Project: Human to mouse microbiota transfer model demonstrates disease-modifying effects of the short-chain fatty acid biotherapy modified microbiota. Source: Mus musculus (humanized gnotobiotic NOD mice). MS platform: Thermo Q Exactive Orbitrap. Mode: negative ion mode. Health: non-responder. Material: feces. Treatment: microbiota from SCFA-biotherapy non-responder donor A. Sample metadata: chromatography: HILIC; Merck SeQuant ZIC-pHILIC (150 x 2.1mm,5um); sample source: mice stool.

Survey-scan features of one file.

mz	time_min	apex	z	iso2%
231.0510	14.09	6.3e5	-	-
261.1093	14.09	4.6e5	-	-
210.0773	14.09	3.9e5	-	-
235.0460	14.09	3.5e5	-	-
343.1249	14.09	2.7e5	-	-
330.1187	14.09	2.3e5	-	-
222.0982	14.10	1.0e6	-	-
343.1504	14.10	4.3e5	-	-
146.0610	14.12	5.3e5	-	-
126.5298	14.12	3.8e5	-	-
313.0564	14.12	3.4e5	-	-
366.1409	14.12	2.9e5	-	-
404.1312	14.14	5.4e5	-	-
345.1663	14.14	2.7e5	-	-
245.0666	14.15	9.2e5	-	-
190.0509	14.15	6.7e5	-	-
189.0767	14.15	3.0e5	-	-
295.1294	14.17	3.8e5	-	-
158.0457	14.20	3.6e5	-	-
281.1255	14.21	1.3e6	1	-
124.0402	14.21	1.2e6	-	-
288.1207	14.21	1.0e6	1	-
237.0616	14.21	7.3e5	-	-
311.1226	14.21	6.5e5	-	-
203.0562	14.21	4.8e5	-	-
335.1460	14.21	3.3e5	-	-
170.0452	14.21	2.5e5	-	-
331.1504	14.23	2.8e5	-	-
319.1146	14.24	6.5e5	-	-
340.0815	14.24	3.1e5	-	-
207.9920	14.26	6.5e5	-	-
245.0430	14.26	3.5e5	-	-
187.0723	14.26	2.4e5	-	-
269.1140	14.27	9.4e5	-	-
157.0141	14.27	4.9e5	-	-
174.0770	14.27	4.4e5	-	-
485.1497	14.27	3.3e5	-	-
471.1846	14.27	2.9e5	-	-
290.1438	14.29	9.2e5	1	-
329.1042	14.29	6.6e5	-	-
